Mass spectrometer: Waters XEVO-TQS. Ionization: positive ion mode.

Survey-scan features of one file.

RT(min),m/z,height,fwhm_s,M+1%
5.69,233.962,8.8e6,47,-
5.69,234.154,8.4e6,53,-
5.69,177.611,7.7e6,98,-
5.69,233.706,7.0e6,55,-
5.69,149.691,5.6e6,47,-
5.69,149.307,5.3e6,10,-
5.69,252.852,5.0e6,14,-
5.69,149.819,4.2e6,84,-
5.73,219.234,2.1e7,8,-
5.73,219.362,1.9e7,8,-
5.73,219.298,1.7e7,8,-
5.73,218.850,1.7e7,8,-
5.73,100.252,1.4e7,75,-
5.73,218.722,1.3e7,8,-
5.73,219.490,1.2e7,8,-
5.73,218.658,1.0e7,8,-
5.73,99.612,9.5e6,90,-
5.73,219.554,7.8e6,10,-
5.73,69.128,5.4e6,80,-
5.73,128.814,5.3e6,63,-
5.73,150.011,4.8e6,24,-
5.73,129.135,4.8e6,29,-
5.73,150.139,4.2e6,33,-
5.73,217.313,4.2e6,75,-
5.73,117.864,3.9e6,16,-
5.73,193.620,3.3e6,16,-
5.76,147.258,1.8e7,88,-
5.76,216.993,6.0e6,69,-
5.76,235.563,5.8e6,65,-
5.76,280.322,5.6e6,94,-
5.76,216.929,5.5e6,65,-
5.76,253.108,5.5e6,27,-
5.76,217.057,5.3e6,65,-
5.76,222.244,5.3e6,31,-
5.76,145.977,5.2e6,27,-
5.76,279.809,5.1e6,110,-
5.76,235.371,4.9e6,37,-
5.76,68.680,4.7e6,98,-
5.76,145.593,4.4e6,18,-
5.76,216.673,4.4e6,27,-
5.76,145.785,4.2e6,43,-
5.76,182.222,4.1e6,18,-
5.76,160.834,3.6e6,8,-
5.76,221.668,3.2e6,12,-
5.76,194.965,3.0e6,18,-
5.79,145.080,5.9e7,90,-
5.79,144.888,5.5e7,86,-
5.79,145.272,3.3e7,98,-
5.79,146.681,2.6e7,88,-
5.79,147.065,2.5e7,88,-
5.79,146.553,2.3e7,92,-
5.79,146.489,2.1e7,88,-
5.79,147.322,1.2e7,65,-
5.79,233.770,9.1e6,49,-
5.79,279.553,8.6e6,100,-
5.79,280.001,7.1e6,94,-
5.79,235.499,6.3e6,67,-
5.79,235.435,6.0e6,53,-
5.79,55.935,5.8e6,41,-
5.79,217.185,5.5e6,53,-
5.79,68.872,5.1e6,104,-
5.79,68.744,5.0e6,94,-
5.79,56.127,4.7e6,18,-
5.79,145.849,4.5e6,39,-
5.79,217.441,4.2e6,41,-
5.79,129.071,4.1e6,16,-
5.79,128.622,4.0e6,22,-
5.79,160.770,3.5e6,29,-
5.79,181.710,3.2e6,18,-
5.79,234.987,3.1e6,14,-
5.83,144.952,5.5e7,88,-
5.83,99.932,1.5e7,112,-
5.83,178.252,9.2e6,102,-
5.83,147.386,7.5e6,84,-
5.83,233.898,7.3e6,49,-
5.83,344.159,5.8e6,27,-
5.83,233.450,5.0e6,67,-
5.83,171.272,5.0e6,37,-
5.83,100.445,4.7e6,57,-
5.83,239.021,4.4e6,18,-
5.83,235.115,4.1e6,12,-
5.83,253.812,4.0e6,20,-
5.83,171.336,3.9e6,27,-
5.83,254.068,3.5e6,20,-
5.86,144.824,5.4e7,96,-
5.86,144.440,3.4e7,96,-
5.86,145.336,2.3e7,96,-
5.86,100.188,1.4e7,100,-
5.86,145.400,1.3e7,82,-
5.86,73.867,7.7e6,88,-
5.86,73.803,7.6e6,75,-
5.86,73.739,7.0e6,71,-
5.86,73.611,6.1e6,69,-
5.86,251.891,6.0e6,63,-
5.86,233.386,4.9e6,37,-
5.86,222.372,4.3e6,100,-
5.86,150.267,4.0e6,27,-
5.86,178.508,3.9e6,20,-
5.90,144.696,5.2e7,98,-
5.90,145.208,4.5e7,94,-
5.90,146.617,2.8e7,84,-
5.90,147.194,2.5e7,92,-
5.90,147.130,2.5e7,82,-
5.90,146.745,2.4e7,96,-
5.90,100.316,1.1e7,98,-
5.90,329.561,1.0e7,20,-
5.90,329.497,1.0e7,12,-
5.90,329.625,9.0e6,12,-
5.90,279.873,7.8e6,100,-
5.90,216.737,4.9e6,31,-
5.90,330.137,4.4e6,10,-
5.90,128.878,4.3e6,133,-
5.90,87.892,3.9e6,22,-
5.90,117.736,3.5e6,27,-
5.90,128.686,3.4e6,22,-
5.90,148.026,3.2e6,12,-
5.93,145.144,5.0e7,94,-
5.93,144.568,4.6e7,96,-
5.93,146.937,2.8e7,82,-
5.93,146.873,2.7e7,86,-
5.93,147.001,2.6e7,88,-
5.93,146.809,2.6e7,92,-
5.93,144.376,1.2e7,86,-
5.93,321.109,7.0e6,18,-
5.93,193.812,6.1e6,71,-
5.93,329.689,5.8e6,20,-
5.93,280.386,5.6e6,33,-
5.93,280.065,5.6e6,122,-
5.93,73.547,4.7e6,71,-
5.93,69.256,4.0e6,22,-
5.93,171.080,4.0e6,35,-
5.93,238.957,4.0e6,33,-
5.93,253.044,3.7e6,16,-
5.93,296.777,3.5e6,14,-
5.93,227.495,3.5e6,14,-
5.93,226.662,3.1e6,18,-
5.96,145.016,5.6e7,86,-
5.96,144.760,5.1e7,96,-
5.96,144.632,5.0e7,96,-
5.96,146.425,1.5e7,86,-
5.96,235.627,8.8e6,53,-
5.96,194.133,8.6e6,55,-
5.96,194.005,8.4e6,61,-
5.96,193.941,7.9e6,24,-
5.96,194.069,7.7e6,27,-
5.96,321.173,7.6e6,22,-
5.96,73.675,7.0e6,88,-
5.96,193.876,7.0e6,27,-
5.96,233.578,6.0e6,49,-
5.96,193.748,5.9e6,67,-
5.96,221.988,5.9e6,104,-
5.96,320.725,5.0e6,18,-
5.96,55.743,5.0e6,39,-
5.96,239.277,4.7e6,22,-
5.96,145.913,4.2e6,96,-
5.96,145.657,4.2e6,27,-
5.96,194.453,4.1e6,10,-
5.96,171.400,3.5e6,27,-
6.00,144.504,4.3e7,88,-
6.00,214.112,2.9e7,6,-
6.00,214.176,2.7e7,8,-
6.00,214.240,2.5e7,6,-
6.00,214.368,2.2e7,6,-
6.00,74.187,7.8e6,118,-
6.00,233.642,7.7e6,47,-
6.00,320.917,7.4e6,18,-
6.00,251.827,6.4e6,33,-
6.00,320.981,6.3e6,18,-
6.00,321.493,5.7e6,18,-
6.00,299.083,5.3e6,18,-
6.00,217.313,4.8e6,10,-
6.00,321.557,4.6e6,18,-
6.00,181.774,4.6e6,31,-
6.00,217.377,4.2e6,31,-
6.00,161.090,3.4e6,24,-
6.03,360.038,1.1e7,20,-
6.03,280.193,7.2e6,73,-
6.03,74.251,6.5e6,84,-
6.03,181.902,4.4e6,43,-
6.03,253.428,3.3e6,8,-
6.07,343.391,1.0e7,14,-
6.07,278.529,9.3e6,92,-
6.07,251.699,6.4e6,20,-
6.07,252.147,6.1e6,35,-
6.07,343.775,4.9e6,10,-
6.07,280.450,4.6e6,27,-
6.07,55.807,4.5e6,31,-
6.07,251.443,4.0e6,8,-
6.07,299.339,3.9e6,14,-
6.07,251.507,3.9e6,31,-
6.10,343.071,2.1e7,14,-
6.10,359.718,1.1e7,27,-
6.10,360.358,8.3e6,33,-
6.10,361.767,6.9e6,12,-
6.10,361.959,6.6e6,31,-
6.10,361.639,6.3e6,20,-
6.10,361.703,5.8e6,31,-
6.10,363.176,5.3e6,16,-
6.10,344.415,4.9e6,8,-
6.10,362.599,4.7e6,14,-
6.10,362.471,4.0e6,14,-
6.10,252.276,3.7e6,14,-
6.13,342.943,2.1e7,14,-
6.13,359.398,2.0e7,27,-
6.13,343.007,1.9e7,14,-
6.13,343.135,1.8e7,14,-
6.13,342.751,1.8e7,14,-
6.13,359.462,1.7e7,20,-
6.13,343.199,1.6e7,14,-
6.13,360.422,1.6e7,20,-
6.13,342.623,1.6e7,12,-
6.13,343.263,1.5e7,14,-
6.13,361.383,1.1e7,35,-
6.13,359.974,1.1e7,24,-
6.13,178.188,1.0e7,120,-
6.13,359.782,1.0e7,24,-
6.13,360.294,8.4e6,22,-
6.13,74.059,8.0e6,84,-
6.13,344.479,6.9e6,10,-
6.13,361.895,5.9e6,24,-
6.13,363.112,5.5e6,29,-
6.13,362.663,5.4e6,27,-
6.13,343.583,5.2e6,8,-
6.13,170.887,3.7e6,20,-
6.17,361.063,3.1e7,24,-
6.17,361.191,2.8e7,24,-
6.17,342.687,1.7e7,12,-
6.17,343.327,1.5e7,14,-
6.17,359.526,1.3e7,22,-
6.17,359.654,1.2e7,18,-
6.17,359.590,1.2e7,20,-
6.17,360.102,1.2e7,22,-
6.17,342.495,1.1e7,12,-
6.17,359.910,1.1e7,27,-
6.17,359.846,1.1e7,27,-
6.17,360.230,9.9e6,18,-
6.17,360.166,9.6e6,29,-
6.17,361.447,9.3e6,24,-
6.17,361.511,8.1e6,24,-
6.17,73.995,7.8e6,98,-
6.17,73.931,7.7e6,75,-
6.17,321.365,7.5e6,24,-
6.17,321.237,6.5e6,20,-
6.17,361.831,6.4e6,22,-
6.17,74.315,6.1e6,63,-
6.17,56.127,5.5e6,14,-
6.20,116.006,4.9e7,6,-
6.20,115.942,4.6e7,6,-
6.20,116.135,4.3e7,6,-
6.20,116.070,4.2e7,6,-
6.20,116.199,4.1e7,6,-
6.20,115.750,3.9e7,6,-
6.20,116.263,3.8e7,6,-
6.20,115.878,3.8e7,6,-
6.20,115.622,3.5e7,6,-
6.20,115.814,3.5e7,6,-
6.20,115.686,3.5e7,6,-
6.20,116.327,3.2e7,6,-
6.24,326.936,9.6e7,12,-
6.24,327.000,9.0e7,12,-
6.24,327.064,8.6e7,12,-
6.24,326.871,8.6e7,14,-
6.24,326.807,8.3e7,14,-
6.24,327.128,8.2e7,16,-
6.24,327.192,8.1e7,10,-
6.24,326.743,7.6e7,14,-
6.24,327.256,7.5e7,10,-
6.24,326.679,7.3e7,16,-
6.24,326.615,6.9e7,14,-
6.24,327.320,6.3e7,12,-
6.24,326.551,5.9e7,16,-
6.24,329.048,5.2e7,14,-
6.24,329.177,5.1e7,14,-
6.24,326.487,5.0e7,12,-
6.24,328.984,4.9e7,14,-
6.24,328.792,4.9e7,14,-
6.24,328.920,4.8e7,14,-
6.24,328.856,4.7e7,14,-
6.24,329.113,4.7e7,16,-
6.24,329.305,4.5e7,12,-
6.24,327.384,4.4e7,12,-
6.24,329.241,4.4e7,14,-
6.24,328.728,4.1e7,14,-
6.24,328.664,4.1e7,14,-
6.24,328.600,3.7e7,14,-
6.24,328.536,3.3e7,12,-
6.24,329.369,2.8e7,14,-
6.24,328.472,2.6e7,12,-
6.24,356.965,1.6e7,14,-
6.27,657.298,1.1e8,6,-
6.27,655.826,1.1e8,6,-
6.27,657.362,1.1e8,6,-
6.27,657.426,1.0e8,6,-
6.27,657.490,1.0e8,6,-
6.27,657.554,8.4e7,6,-
6.27,657.618,6.9e7,6,-
6.27,657.682,6.4e7,8,-
6.27,657.747,4.5e7,10,-
6.27,356.901,2.2e7,12,-
6.27,357.157,2.1e7,12,-
6.27,357.221,2.0e7,12,-
6.27,357.093,2.0e7,12,-
6.30,425.538,1.1e8,8,-
6.30,787.833,1.1e8,8,-
6.30,834.374,1.1e8,10,-
6.30,834.310,1.1e8,8,-
6.30,514.211,1.1e8,8,-
6.30,701.728,1.1e8,8,-
6.30,833.990,1.1e8,8,-
6.30,579.321,1.0e8,6,-
6.30,558.002,1.0e8,6,-
6.30,492.251,1.0e8,8,-
6.30,579.641,1.0e8,6,-
6.30,470.227,9.8e7,12,-
6.30,557.938,9.8e7,6,-
6.30,699.807,9.7e7,8,-
6.30,579.706,9.4e7,8,-
6.30,834.438,9.4e7,8,-
6.30,579.257,9.3e7,6,-
6.30,448.138,8.9e7,8,-
6.30,492.315,8.9e7,8,-
6.30,579.193,8.6e7,6,-
6.30,701.792,8.3e7,8,-
6.30,536.235,8.2e7,6,-
6.30,579.065,8.0e7,6,-
6.30,701.856,7.7e7,8,-
6.30,448.266,6.4e7,8,-
6.30,601.345,6.2e7,6,-
6.30,623.432,5.0e7,10,-
6.30,623.560,4.6e7,10,-
6.30,623.368,4.6e7,10,-
6.30,623.496,4.5e7,10,-
6.30,623.304,4.3e7,10,-
6.30,623.624,4.1e7,10,-
6.30,623.112,4.0e7,10,-
6.30,623.880,3.8e7,10,-
6.30,623.176,3.5e7,12,-
6.30,623.048,3.2e7,10,-
6.30,623.240,3.1e7,18,-
6.30,622.984,3.1e7,14,-
6.37,279.105,2.0e7,29,-
6.41,144.952,4.8e7,12,-
6.41,145.016,4.5e7,12,-
6.41,144.760,4.4e7,12,-
6.41,145.080,4.2e7,12,-
6.41,144.632,4.1e7,12,-
6.41,145.208,3.7e7,12,-
6.41,144.568,3.6e7,12,-
6.41,144.504,3.2e7,12,-
6.41,144.440,2.4e7,12,-
6.41,147.065,2.2e7,10,-
6.41,147.001,2.0e7,12,-
6.41,146.681,1.8e7,10,-
6.41,147.194,1.8e7,10,-
6.41,146.617,1.7e7,12,-
6.41,146.489,1.6e7,10,-
6.41,147.258,1.5e7,10,-
6.41,278.593,1.3e7,24,-
6.41,145.400,9.9e6,10,-
6.44,144.824,4.6e7,12,-
6.44,145.144,4.6e7,12,-
6.44,144.696,4.5e7,12,-
6.44,144.888,4.4e7,12,-
6.44,146.745,2.7e7,12,-
6.44,146.873,2.2e7,10,-
6.44,146.937,2.2e7,10,-
6.44,146.809,2.2e7,10,-
6.44,147.130,1.9e7,12,-
6.44,146.553,1.8e7,10,-
6.44,146.425,1.2e7,10,-
6.47,371.179,2.0e7,12,-
6.47,370.859,1.4e7,10,-
6.51,371.243,2.1e7,12,-
6.51,371.115,2.0e7,10,-
6.51,371.051,1.7e7,10,-
6.51,370.923,1.7e7,8,-
6.51,371.307,1.7e7,12,-
6.51,371.371,1.5e7,8,-
6.51,370.987,1.5e7,12,-
6.51,371.435,1.4e7,8,-
6.51,370.731,1.2e7,8,-
6.51,370.795,1.1e7,8,-
6.58,99.548,7.7e6,18,-
6.61,297.226,9.0e7,6,-
6.61,297.290,7.9e7,12,-
6.61,296.906,7.8e7,6,-
6.61,296.777,7.7e7,6,-
6.61,55.999,1.5e7,12,-
6.61,55.807,1.5e7,8,-
6.61,55.935,1.4e7,10,-
6.61,56.127,1.4e7,10,-
6.61,280.065,8.7e6,14,-
6.61,177.996,8.5e6,16,-
6.64,654.802,8.4e7,41,-
6.64,655.314,5.0e7,39,-
6.64,319.124,2.6e7,6,-
6.64,319.252,2.3e7,6,-
6.64,659.219,1.9e7,18,-
6.64,278.657,1.4e7,33,-
6.64,177.931,1.0e7,16,-
